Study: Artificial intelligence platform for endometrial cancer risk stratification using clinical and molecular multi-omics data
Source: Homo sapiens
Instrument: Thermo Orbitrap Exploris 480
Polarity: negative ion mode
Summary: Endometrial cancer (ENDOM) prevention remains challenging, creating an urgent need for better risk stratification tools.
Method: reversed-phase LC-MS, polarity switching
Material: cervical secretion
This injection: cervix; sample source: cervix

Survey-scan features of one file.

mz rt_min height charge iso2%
683.574 0.74 5.2e5 - -
191.056 0.74 5.2e5 - -
106.981 0.74 5.1e5 - -
681.576 0.74 5.0e5 - -
277.051 0.74 4.9e5 - -
313.857 0.74 4.4e5 - -
679.579 0.74 4.1e5 - -
901.429 0.74 4.0e5 - -
913.409 0.74 3.9e5 - -
194.985 0.74 3.8e5 - -
545.691 0.74 3.8e5 - -
917.405 0.74 3.8e5 - -
535.708 0.74 3.8e5 - -
419.792 0.74 3.8e5 - -
563.663 0.74 3.4e5 - -
78.959 0.75 2.9e6 - -
442.677 0.75 2.7e6 - -
502.632 0.75 2.6e6 - -
594.536 0.75 2.3e6 - -
534.580 0.75 2.3e6 - -
462.645 0.75 2.3e6 - -
504.629 0.75 2.1e6 - -
500.635 0.75 2.1e6 - -
580.559 0.75 2.1e6 - -
446.671 0.75 2.0e6 - -
476.622 0.75 2.0e6 - -
140.012 0.75 1.5e6 - -
597.097 0.75 1.5e6 - -
522.601 0.75 1.5e6 - -
456.654 0.75 1.3e6 - -
375.810 0.75 1.1e6 - -
206.001 0.75 1.1e6 - -
75.009 0.75 1.1e6 - -
564.585 0.75 1.0e6 - -
418.112 0.75 1.0e6 - -
149.045 0.75 9.5e5 - -
482.102 0.75 9.3e5 - -
165.040 0.75 9.2e5 - -
302.746 0.75 9.2e5 - -
78.919 0.75 8.6e5 - -
538.574 0.75 8.6e5 - -
340.736 0.75 8.3e5 - -
448.668 0.75 8.1e5 - -
549.686 0.75 8.1e5 - -
224.819 0.75 7.9e5 - -
665.603 0.75 7.6e5 - -
692.483 0.75 6.9e5 - -
489.730 0.75 6.9e5 - -
475.753 0.75 6.1e5 - -
572.571 0.75 5.9e5 - -
582.556 0.75 5.9e5 - -
149.987 0.75 5.9e5 - -
768.411 0.75 5.5e5 - -
725.557 0.75 5.4e5 - -
754.434 0.75 5.4e5 - -
157.037 0.75 5.3e5 - -
228.813 0.75 5.3e5 - -
750.440 0.75 5.2e5 - -
621.621 0.75 5.1e5 - -
551.683 0.75 4.9e5 - -
647.631 0.75 4.8e5 - -
556.597 0.75 4.3e5 - -
189.989 0.75 4.3e5 - -
435.044 0.75 4.2e5 - -
565.660 0.75 4.1e5 - -
723.561 0.75 3.9e5 - -
690.484 0.75 3.6e5 - -
897.435 0.75 3.5e5 - -
493.724 0.75 3.3e5 - -
406.683 0.75 3.3e5 - -
508.624 0.75 3.3e5 - -
665.500 0.75 3.2e5 - -
122.976 0.75 3.1e5 - -
385.834 0.75 3.1e5 - -
756.432 0.75 3.1e5 - -
806.402 0.75 3.0e5 - -
301.916 0.75 2.9e5 - -
236.077 0.75 2.9e5 - -
458.651 0.76 3.0e6 - -
212.839 0.76 3.0e6 - -
516.609 0.76 2.9e6 - -
578.562 0.76 2.9e6 - -
520.603 0.76 2.8e6 - -
105.019 0.76 2.7e6 - -
158.847 0.76 2.6e6 - -
384.718 0.76 1.8e6 - -
532.583 0.76 1.8e6 - -
474.625 0.76 1.7e6 - -
400.692 0.76 1.7e6 - -
590.542 0.76 1.6e6 - -
536.577 0.76 1.6e6 - -
562.588 0.76 1.5e6 - -
759.149 0.76 1.5e6 - -
201.035 0.76 1.5e6 - -
330.754 0.76 1.3e6 - -
440.680 0.76 1.3e6 - -
826.370 0.76 1.2e6 - -
558.594 0.76 1.2e6 - -
812.393 0.76 1.1e6 - -
810.397 0.76 1.1e6 - -
425.081 0.76 1.1e6 - -
636.520 0.76 1.0e6 - -
514.612 0.76 9.9e5 - -
824.374 0.76 9.4e5 - -
279.908 0.76 9.4e5 - -
418.663 0.76 9.3e5 - -
830.364 0.76 9.3e5 - -
610.510 0.76 9.2e5 - -
102.020 0.76 9.1e5 - -
607.645 0.76 8.6e5 - -
652.495 0.76 8.6e5 - -
388.712 0.76 8.6e5 - -
710.453 0.76 8.4e5 - -
761.147 0.76 8.4e5 - -
550.554 0.76 8.0e5 - -
612.506 0.76 7.5e5 - -
498.638 0.76 7.4e5 - -
650.497 0.76 7.3e5 - -
382.721 0.76 7.1e5 - -
258.075 0.76 6.9e5 - -
840.347 0.76 6.6e5 - -
398.695 0.76 6.0e5 - -
708.456 0.76 6.0e5 - -
524.597 0.76 5.9e5 - -
846.338 0.76 5.9e5 - -
588.545 0.76 5.9e5 - -
598.530 0.76 5.9e5 - -
184.864 0.76 5.8e5 - -
530.586 0.76 5.7e5 - -
429.774 0.76 5.6e5 - -
726.427 0.76 5.2e5 - -
623.618 0.76 5.0e5 - -
217.930 0.76 5.0e5 - -
794.422 0.76 5.0e5 - -
696.476 0.76 4.9e5 - -
669.597 0.76 4.8e5 - -
494.593 0.76 4.3e5 - -
369.961 0.76 4.2e5 - -
796.418 0.76 3.9e5 - -
540.571 0.76 3.9e5 - -
466.639 0.76 3.8e5 - -
651.626 0.76 3.7e5 - -
265.010 0.76 3.6e5 - -
281.905 0.76 3.1e5 - -
477.750 0.76 3.1e5 - -
424.015 0.76 2.9e5 - -
396.115 0.76 2.8e5 - -
592.539 0.77 2.2e6 - -
574.568 0.77 2.2e6 - -
342.733 0.77 2.0e6 - -
324.762 0.77 2.0e6 - -
288.769 0.77 1.6e6 - -
290.020 0.77 1.5e6 - -
596.533 0.77 1.3e6 - -
506.626 0.77 1.0e6 - -
828.367 0.77 1.0e6 - -
634.524 0.77 1.0e6 - -
416.666 0.77 1.0e6 - -
404.686 0.77 1.0e6 - -
274.792 0.77 1.0e6 - -
173.093 0.77 9.6e5 - -
298.752 0.77 8.8e5 - -
608.513 0.77 8.8e5 - -
125.018 0.77 8.3e5 - -
808.400 0.77 8.1e5 - -
472.628 0.77 8.0e5 - -
264.041 0.77 7.5e5 - -
112.896 0.77 7.4e5 - -
842.344 0.77 7.0e5 - -
315.884 0.77 6.7e5 - -
548.557 0.77 6.0e5 - -
201.099 0.77 5.9e5 - -
648.500 0.77 5.9e5 - -
632.527 0.77 5.6e5 - -
712.450 0.77 5.4e5 - -
654.491 0.77 5.1e5 - -
822.376 0.77 5.0e5 - -
304.743 0.77 4.9e5 - -
668.469 0.77 4.4e5 - -
642.511 0.77 4.4e5 - -
317.882 0.77 4.1e5 - -
816.387 0.77 3.9e5 - -
177.040 0.77 3.8e5 - -
554.548 0.77 3.6e5 - -
860.315 0.77 3.2e5 - -
219.927 0.77 3.1e5 - -
414.669 0.77 3.1e5 - -
274.104 0.77 2.9e5 - -
132.030 0.78 2.7e6 - -
386.715 0.78 1.7e6 - -
344.730 0.78 1.6e6 - -
478.619 0.78 1.5e6 - -
402.689 0.78 1.5e6 - -
154.881 0.78 1.5e6 - -
300.749 0.78 1.3e6 - -
863.244 0.78 1.2e6 - -
464.642 0.78 1.1e6 - -
312.002 0.78 9.6e5 - -
153.869 0.78 8.3e5 - -
844.340 0.78 7.1e5 - -
694.479 0.78 6.8e5 - -
606.515 0.78 6.6e5 - -
480.616 0.78 6.4e5 - -
358.708 0.78 6.1e5 - -
420.660 0.78 5.8e5 - -
552.551 0.78 5.2e5 - -
290.766 0.78 5.1e5 - -
490.598 0.78 5.0e5 - -
322.045 0.78 4.9e5 - -
110.976 0.78 4.7e5 - -
193.036 0.78 4.6e5 - -
135.895 0.78 4.5e5 - -
314.918 0.78 4.1e5 - -
865.243 0.78 4.0e5 - -
265.056 0.78 4.0e5 - -
390.709 0.78 3.6e5 - -
332.751 0.78 3.5e5 - -
838.350 0.78 3.5e5 - -
832.361 0.78 3.3e5 - -
300.049 0.78 3.2e5 - -
706.459 0.78 3.1e5 - -
700.470 0.78 2.8e5 - -
199.011 0.80 3.0e6 - -
130.889 0.80 1.9e6 - -
128.892 0.80 1.6e6 - -
136.892 0.80 1.2e6 - -
241.012 0.80 1.2e6 - -
200.805 0.80 1.2e6 - -
80.917 0.80 8.6e5 - -
116.072 0.80 8.1e5 - -
346.728 0.80 7.9e5 - -
155.866 0.80 7.7e5 - -
174.839 0.80 7.0e5 - -
92.925 0.80 6.9e5 - -
226.996 0.80 6.2e5 - -
360.704 0.80 6.1e5 - -
492.596 0.80 5.8e5 - -
361.091 0.80 4.9e5 - -
96.020 0.80 4.6e5 - -
257.879 0.80 4.1e5 - -
356.710 0.80 4.0e5 - -
289.033 0.80 3.4e5 - -
234.869 0.80 3.3e5 - -
724.430 0.80 2.7e5 - -
290.088 0.81 9.7e5 - -
312.921 0.81 6.0e5 - -
692.185 0.81 4.4e5 - -
185.057 0.82 1.2e6 - -
119.035 0.82 8.3e5 - -
987.900 0.83 3.0e6 - -
215.886 0.83 3.0e6 - -
224.980 0.83 2.8e6 - -
302.066 0.83 2.7e6 - -
347.040 0.83 2.7e6 - -
151.026 0.83 2.5e6 - -
124.015 0.83 2.4e6 - -
219.019 0.83 2.3e6 - -
127.870 0.83 2.2e6 - -
279.039 0.83 2.0e6 - -
159.860 0.83 2.0e6 - -
189.040 0.83 2.0e6 - -
196.811 0.83 1.9e6 - -
671.082 0.83 1.9e6 1 -
71.014 0.83 1.8e6 - -
243.062 0.83 1.8e6 - -
168.018 0.83 1.4e6 - -
226.977 0.83 1.3e6 - -
302.052 0.83 1.2e6 - -
181.029 0.83 1.2e6 - -
116.035 0.83 1.2e6 - -
262.025 0.83 1.2e6 - -
404.014 0.83 1.1e6 - -
288.120 0.83 9.7e5 - -
129.019 0.83 9.3e5 - -
306.076 0.83 8.8e5 - -
362.050 0.83 7.5e5 - -
160.062 0.83 6.4e5 - -
324.853 0.83 6.2e5 - -
188.056 0.83 6.1e5 - -
188.021 0.83 5.5e5 - -
122.894 0.83 5.4e5 - -
111.020 0.83 5.1e5 - -
72.993 0.83 5.0e5 - -
810.978 0.83 5.0e5 - -
479.108 0.83 4.8e5 - -
558.064 0.83 4.6e5 - -
95.429 0.83 4.2e5 - -
314.018 0.83 4.1e5 - -
253.981 0.83 2.9e5 - -
157.863 0.84 2.5e6 - -
147.030 0.84 2.5e6 - -
95.317 0.84 2.3e6 - -
693.064 0.84 1.9e6 - -
130.087 0.84 1.9e6 - -
145.014 0.84 1.7e6 - -
101.024 0.84 1.6e6 - -
95.207 0.84 1.6e6 - -
971.766 0.84 1.5e6 - -
649.099 0.84 1.5e6 - -
973.764 0.84 1.4e6 - -
402.969 0.84 1.2e6 - -
380.987 0.84 1.1e6 - -
130.051 0.84 1.1e6 - -
185.994 0.84 9.9e5 - -
1031.721 0.84 9.0e5 - -
231.027 0.84 8.5e5 - -
931.777 0.84 8.5e5 - -
929.781 0.84 8.2e5 - -
1029.725 0.84 7.5e5 - -
782.144 0.84 7.1e5 - -
175.025 0.84 5.9e5 - -
461.973 0.84 4.8e5 - -
187.109 0.84 3.8e5 - -
310.102 0.84 3.8e5 - -
96.960 0.85 1.7e6 - -
115.004 0.85 1.1e6 - -
73.029 0.85 1.1e6 - -
819.872 0.85 1.1e6 - -
83.025 0.85 9.9e5 - -
110.985 0.85 6.2e5 - -
98.025 0.85 3.8e5 - -
929.888 0.85 3.8e5 - -
879.893 0.86 2.6e6 1 -
882.868 0.86 2.6e6 1 -
342.044 0.86 8.9e5 - -
240.051 0.86 5.1e5 - -
692.482 0.86 4.6e5 - -
161.045 0.86 3.9e5 - -
808.399 0.86 3.0e5 - -
356.710 0.86 2.8e5 - -
947.784 0.87 2.0e6 1 -
320.062 0.87 1.2e6 - -
398.695 0.87 4.5e5 - -
842.343 0.87 4.5e5 - -
98.956 0.87 4.4e5 - -
840.346 0.87 4.2e5 - -
281.905 0.87 3.8e5 - -
830.363 0.87 3.7e5 - -
572.571 0.87 3.6e5 - -
654.491 0.87 3.6e5 - -
712.450 0.87 3.2e5 - -
289.033 0.88 3.8e5 - -
294.824 0.88 3.6e5 - -
245.043 0.88 3.4e5 - -
85.029 0.88 3.3e5 - -
118.051 0.88 2.8e5 - -
136.892 0.90 1.4e6 - -
179.056 0.90 5.1e5 - -
160.999 0.90 4.2e5 - -
172.830 0.90 4.2e5 - -
154.919 0.90 4.1e5 - -
236.856 0.90 3.6e5 - -
304.743 0.90 3.5e5 - -
87.009 0.91 2.7e6 - -
128.892 0.91 1.8e6 1 108
154.928 0.91 1.0e6 - -
153.869 0.91 9.5e5 - -
111.009 0.91 6.4e5 - -
135.895 0.91 4.4e5 - -
234.859 0.91 4.2e5 - -
154.062 0.92 8.3e5 - -
171.006 0.92 6.4e5 - -
188.093 0.92 4.2e5 - -
369.590 0.92 3.0e5 - -
134.018 0.92 2.9e5 - -
174.839 0.92 2.9e5 - -
274.104 0.92 2.8e5 - -
250.833 0.92 2.6e5 - -
301.043 0.92 2.6e5 - -
426.716 0.92 2.6e5 - -
259.022 0.93 1.7e6 - -
234.869 0.93 6.4e5 - -
309.102 0.93 5.7e5 - -
200.922 0.93 5.1e5 - -
243.027 0.93 3.9e5 - -
184.864 0.93 3.5e5 - -
203.992 0.93 3.3e5 - -
116.972 0.94 1.7e6 - -
144.870 0.94 9.3e5 - -
198.925 0.94 7.9e5 - -
264.041 0.94 6.7e5 - -
195.799 0.94 4.1e5 - -
172.842 0.94 3.4e5 - -
153.006 0.94 3.0e5 - -
146.867 0.95 9.3e5 - -
210.028 0.95 8.0e5 - -
262.784 0.95 6.1e5 - -
156.925 0.95 4.8e5 - -
195.823 0.95 3.6e5 - -
317.881 0.95 3.3e5 - -
148.864 0.95 2.8e5 - -
132.886 0.96 8.0e5 - -
197.820 0.96 5.4e5 - -
172.941 0.96 5.3e5 - -
264.781 0.96 4.0e5 - -
292.827 0.96 3.1e5 - -
163.018 0.96 3.1e5 - -
88.988 0.96 2.9e5 - -
211.882 0.96 2.9e5 - -
131.083 0.96 2.6e5 - -
